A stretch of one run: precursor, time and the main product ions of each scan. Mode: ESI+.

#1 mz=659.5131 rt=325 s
262.2480, 4
262.2649, 2
280.2668, 3
414.2945, 4
500.4872, 23
518.4901, 47
641.4993, 7
642.4760, 3
659.5198, 100

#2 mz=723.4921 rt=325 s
540.4738, 56
664.4676, 100

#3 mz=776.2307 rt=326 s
207.0310, 5
223.0626, 18
266.9985, 14
281.0506, 42
297.0820, 19
341.0175, 34
355.0695, 76
371.1008, 100
389.1123, 10
415.0362, 9
429.0888, 60
445.1200, 63
503.1080, 45
519.1383, 17
741.1957, 45
776.2318, 94

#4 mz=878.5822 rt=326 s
601.5184, 100
861.5412, 15

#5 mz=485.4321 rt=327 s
59.0629, 26
485.4356, 100

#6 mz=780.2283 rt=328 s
184.0730, 44
283.0488, 7
343.0154, 7
355.0698, 7
356.0693, 7
357.0677, 16
358.0692, 7
359.0655, 7
371.1015, 7
372.1011, 8
373.0996, 19
374.1003, 7
375.0968, 8
431.0878, 9
447.1191, 10
507.1004, 8
745.1929, 20
780.2301, 100

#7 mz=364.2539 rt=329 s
86.0706, 2
86.1000, 3
88.1151, 4
104.1086, 6
150.0222, 3
162.9464, 21
163.0372, 3
250.2424, 6
355.2516, 41
364.2560, 100

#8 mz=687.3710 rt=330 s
71.0909, 11
149.0229, 48
150.0302, 18
167.0314, 16
184.0645, 5
205.0863, 15
206.0867, 4
261.1472, 5
279.1559, 38
280.1656, 15
391.2834, 60
392.2909, 100
392.3176, 12

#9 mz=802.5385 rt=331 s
219.1746, 28
220.1772, 13
597.4905, 1
619.4697, 6
743.4617, 7
785.5262, 8
802.5471, 100

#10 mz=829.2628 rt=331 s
184.0730, 32
711.5406, 7
769.5176, 4
810.5982, 7
811.6046, 100
829.2608, 21

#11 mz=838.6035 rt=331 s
184.0732, 11
780.5551, 100
820.6251, 4
838.6055, 39

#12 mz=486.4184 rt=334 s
57.0723, 5
59.0623, 6
71.0872, 5
85.1007, 4
101.0224, 4
127.1484, 4
155.1794, 4
169.1960, 5
183.2111, 5
197.2265, 4
199.0949, 11
253.2876, 30
353.3059, 32
469.3882, 85
486.4204, 100

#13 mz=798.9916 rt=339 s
86.0951, 10
125.0008, 8
135.0641, 8
149.0275, 14
166.0672, 9
167.0326, 9
184.0712, 100
391.2831, 99
391.3116, 13
626.0367, 22
745.6396, 6
780.5547, 56
780.6093, 31

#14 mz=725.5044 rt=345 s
542.4907, 53
666.4836, 100

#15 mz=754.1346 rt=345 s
125.0001, 4
184.0728, 100
185.0748, 5
542.4789, 5
543.4724, 6
666.5002, 5
667.4718, 5
703.5732, 15
704.5649, 16
704.5857, 5
705.5549, 6
705.5803, 6
725.5537, 19
726.5477, 22
726.5742, 13
727.5590, 19
727.6051, 4
728.5703, 7

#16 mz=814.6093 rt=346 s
184.0720, 10
756.5531, 100
814.6033, 26

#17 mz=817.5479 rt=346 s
179.1075, 3
184.0723, 9
219.1740, 17
632.3336, 4
744.4567, 7
758.5609, 11
759.5621, 69
817.5451, 100

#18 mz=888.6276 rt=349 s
184.0723, 8
627.5212, 4
628.5385, 27
830.5696, 100
888.6147, 40

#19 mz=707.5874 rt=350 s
184.0744, 14
185.0776, 9
186.0780, 11
187.0807, 3
689.5850, 1
707.5877, 100

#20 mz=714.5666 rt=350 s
184.0737, 29
542.4884, 12
573.4950, 67
666.4868, 34
703.5743, 100

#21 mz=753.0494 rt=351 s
184.0730, 37
542.4847, 9
619.4696, 15
666.4910, 29
703.5765, 69
725.5608, 100
743.4521, 15
753.0541, 25

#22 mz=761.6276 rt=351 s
184.0736, 21
703.5759, 100
761.6240, 25

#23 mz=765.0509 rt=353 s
184.0728, 31
542.4926, 10
621.4849, 14
623.4995, 4
624.5024, 4
666.4792, 22
706.5391, 71
707.5482, 15
725.5568, 100
726.5551, 8
744.5535, 6
745.4587, 4
745.4841, 10
756.5573, 32
765.0464, 29

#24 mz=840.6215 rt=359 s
184.0734, 10
782.5709, 100
840.6223, 24

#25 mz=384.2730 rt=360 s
162.9473, 22
184.0687, 3
222.0169, 5
240.0300, 1
262.2515, 15
264.2592, 3
266.1654, 10
302.1422, 11
302.1526, 5
375.2683, 28
384.2737, 100

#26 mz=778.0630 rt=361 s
146.9818, 5
184.0715, 15
568.5094, 6
573.4720, 6
573.4958, 7
595.4724, 61
621.4857, 15
636.5048, 4
692.5001, 21
719.4630, 69
727.5717, 4
732.5384, 11
745.4742, 7
745.5038, 5
751.5675, 100
752.5767, 7
776.0630, 5
778.0616, 52

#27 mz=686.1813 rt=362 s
207.0312, 5
223.0634, 11
266.9989, 6
281.0508, 26
297.0826, 11
341.0201, 4
355.0705, 73
371.1025, 49
373.0812, 5
391.2838, 3
429.0890, 15
669.1586, 4
686.1845, 100

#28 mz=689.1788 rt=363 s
223.0644, 5
224.0652, 3
281.0512, 7
282.0518, 7
283.0498, 6
297.0863, 3
298.0849, 3
299.0812, 3
355.0719, 10
356.0701, 17
357.0657, 18
358.0692, 15
371.1035, 7
372.1018, 9
373.1013, 12
374.1002, 11
432.0882, 4
689.1780, 100

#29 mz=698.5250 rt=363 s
119.0857, 15
547.3987, 5
681.4733, 100

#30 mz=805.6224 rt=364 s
184.0732, 25
621.4885, 1
622.4929, 5
745.4760, 1
746.4850, 6
782.5672, 3
805.6174, 100

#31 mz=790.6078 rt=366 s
184.0724, 18
649.5184, 4
732.5547, 100

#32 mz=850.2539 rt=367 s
221.0831, 3
223.0624, 8
266.9984, 9
281.0504, 21
297.0817, 9
341.0175, 22
355.0695, 77
371.1008, 69
415.0367, 4
429.0881, 35
445.1198, 46
503.1063, 15
519.1383, 10
577.1254, 8
815.2142, 37
850.2498, 100

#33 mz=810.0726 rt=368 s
184.0737, 100
185.0768, 24
186.0778, 11

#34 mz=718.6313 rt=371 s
124.9999, 4
184.0729, 100
185.0760, 33
700.5840, 9
716.3005, 5

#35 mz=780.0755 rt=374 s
184.0725, 46
185.0768, 6
575.4953, 7
597.4824, 23
721.4782, 26
758.5693, 65
759.5724, 100
760.5762, 47

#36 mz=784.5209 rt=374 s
184.0725, 100
185.0756, 42
186.0771, 18
782.0669, 8

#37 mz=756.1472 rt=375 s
184.0729, 100
185.0768, 8
754.1398, 12

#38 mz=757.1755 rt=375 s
125.0027, 4
184.0724, 100
185.0766, 9
502.3225, 9

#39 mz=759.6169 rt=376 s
86.0977, 5
124.9999, 12
184.0725, 100
184.8567, 7
184.9645, 5
185.0749, 44
496.3401, 4
497.3434, 6
757.1535, 22

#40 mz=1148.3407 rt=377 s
184.0733, 5
597.4855, 4
721.4802, 8
758.5709, 69
759.5708, 4
780.5505, 100
781.5561, 9
1148.3401, 37

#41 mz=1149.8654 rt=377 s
184.0733, 9
758.5708, 100
759.5726, 68
760.5800, 12
780.5535, 30
781.5546, 36
782.5650, 62
783.5747, 23

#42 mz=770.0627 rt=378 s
184.0730, 11
579.5350, 13
580.5389, 100
581.5428, 19
752.5577, 8
758.5706, 27
759.5718, 23
770.0645, 7

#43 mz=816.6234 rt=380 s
184.0733, 14
758.5722, 100
816.6136, 38

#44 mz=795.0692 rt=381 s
184.0743, 100
185.0760, 13
758.5729, 68
759.5724, 31
759.6022, 12
780.5564, 80
781.5534, 49
782.5647, 57
783.5784, 14
784.5781, 82
784.6298, 15
785.5488, 11
785.5900, 80
786.5845, 22
786.6097, 54
787.6012, 47
788.5987, 19
795.0624, 77

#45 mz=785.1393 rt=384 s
125.0000, 6
184.0731, 100
185.0757, 11

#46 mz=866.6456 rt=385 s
184.0727, 10
808.5879, 100
866.6335, 28

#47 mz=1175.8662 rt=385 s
747.5681, 12
758.5637, 32
759.5673, 31
760.5634, 29
782.5801, 11
784.5612, 38
784.5992, 100
785.5464, 25
785.5672, 40
785.6038, 46
786.6030, 10
786.6304, 13
806.5563, 11
807.5610, 27
807.6011, 14
808.5641, 31
808.6011, 19
1175.8546, 82

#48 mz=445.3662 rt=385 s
137.0598, 6
139.0770, 3
165.0880, 6
167.0677, 4
177.0932, 2
179.1035, 3
185.1169, 4
221.1580, 3
333.2494, 3
385.3395, 8
399.3636, 6
399.3794, 7
403.3602, 30
409.3352, 3
417.3836, 27
427.3713, 13
428.3864, 14
445.3687, 100

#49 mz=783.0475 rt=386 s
184.0730, 100
185.0772, 4
758.5719, 6
780.5502, 7

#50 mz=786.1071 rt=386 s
124.9995, 6
184.0725, 100
185.0757, 26

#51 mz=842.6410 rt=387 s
184.0734, 10
784.5883, 100
842.6403, 22

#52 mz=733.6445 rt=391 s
184.0736, 100
185.0768, 37
186.0780, 16
715.6012, 7

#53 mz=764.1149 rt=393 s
184.0732, 5
559.5031, 5
579.5331, 100
581.4813, 7
623.5106, 8
705.4853, 49

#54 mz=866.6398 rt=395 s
184.0721, 10
808.5859, 100

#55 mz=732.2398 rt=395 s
184.0733, 100
185.0760, 15
714.5932, 5

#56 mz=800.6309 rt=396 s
184.0723, 21
742.5751, 100

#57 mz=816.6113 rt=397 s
184.0730, 91
633.5170, 5
756.5579, 5
757.5121, 18
758.5685, 100

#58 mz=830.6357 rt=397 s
184.0724, 14
647.5014, 4
771.4907, 4
772.5830, 100

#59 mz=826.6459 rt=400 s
184.0736, 16
768.5920, 100
826.6335, 77

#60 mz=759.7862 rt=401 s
184.0726, 100
185.0756, 14
186.0761, 4

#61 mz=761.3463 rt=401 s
86.0970, 4
124.9994, 10
184.0719, 100
184.9616, 5
185.0744, 34
759.1616, 13

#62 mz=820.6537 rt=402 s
184.0718, 74
185.0759, 6
761.5853, 15
762.5886, 100

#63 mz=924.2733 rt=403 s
221.0838, 1
223.0626, 2
266.9978, 3
281.0507, 6
297.0823, 2
341.0187, 9
355.0702, 28
371.1012, 28
429.0891, 24
445.1205, 18
503.1071, 4
519.1388, 3
651.1440, 2
889.2328, 17
924.2710, 100

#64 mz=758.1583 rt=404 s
184.0732, 100
185.0755, 4

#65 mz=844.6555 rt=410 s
184.0728, 11
786.6034, 100
844.6486, 31

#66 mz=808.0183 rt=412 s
184.0725, 47
185.0771, 5
603.5309, 4
625.5165, 32
749.5114, 43
786.6009, 77
787.6061, 100
788.6098, 37

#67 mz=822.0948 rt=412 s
184.0724, 100
185.0781, 9
186.0787, 5
649.5206, 5
650.5052, 5
810.5922, 24
810.6273, 10
811.6108, 36
812.6135, 10
822.0904, 16

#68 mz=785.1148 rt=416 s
184.0728, 100
185.0773, 8
782.5634, 5

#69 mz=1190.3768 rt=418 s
184.0735, 7
259.1652, 4
625.5074, 6
786.5959, 81
787.6086, 20
788.6035, 7
808.5850, 76
809.5629, 4
809.6072, 6
1190.3716, 100

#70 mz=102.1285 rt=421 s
60.0469, 100
60.0832, 20
102.1287, 74

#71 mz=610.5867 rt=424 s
59.0623, 11
264.2707, 3
311.2478, 1
312.2397, 1
312.2547, 3
312.2719, 1
313.2668, 4
337.2764, 2
338.2754, 6
339.2812, 4
341.2912, 1
534.5273, 3
575.4946, 17
593.5180, 3
610.5856, 100

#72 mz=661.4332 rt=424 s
437.1989, 4
493.2419, 7
493.2652, 3
549.3115, 14
605.3740, 23
661.4355, 100

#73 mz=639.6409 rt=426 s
88.1117, 32
264.2689, 10
282.2737, 4
510.3076, 3
516.5422, 3
534.5200, 22
552.5297, 6
552.5573, 2
622.3150, 7
622.4023, 4
639.6378, 100

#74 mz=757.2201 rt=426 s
184.0704, 100
185.0875, 6
575.5355, 8
615.5343, 20
616.5292, 17
616.5713, 6
740.5378, 6

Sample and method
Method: reversed-phase LC-MS positive mode QTOF
Run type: pooled QC
Dataset: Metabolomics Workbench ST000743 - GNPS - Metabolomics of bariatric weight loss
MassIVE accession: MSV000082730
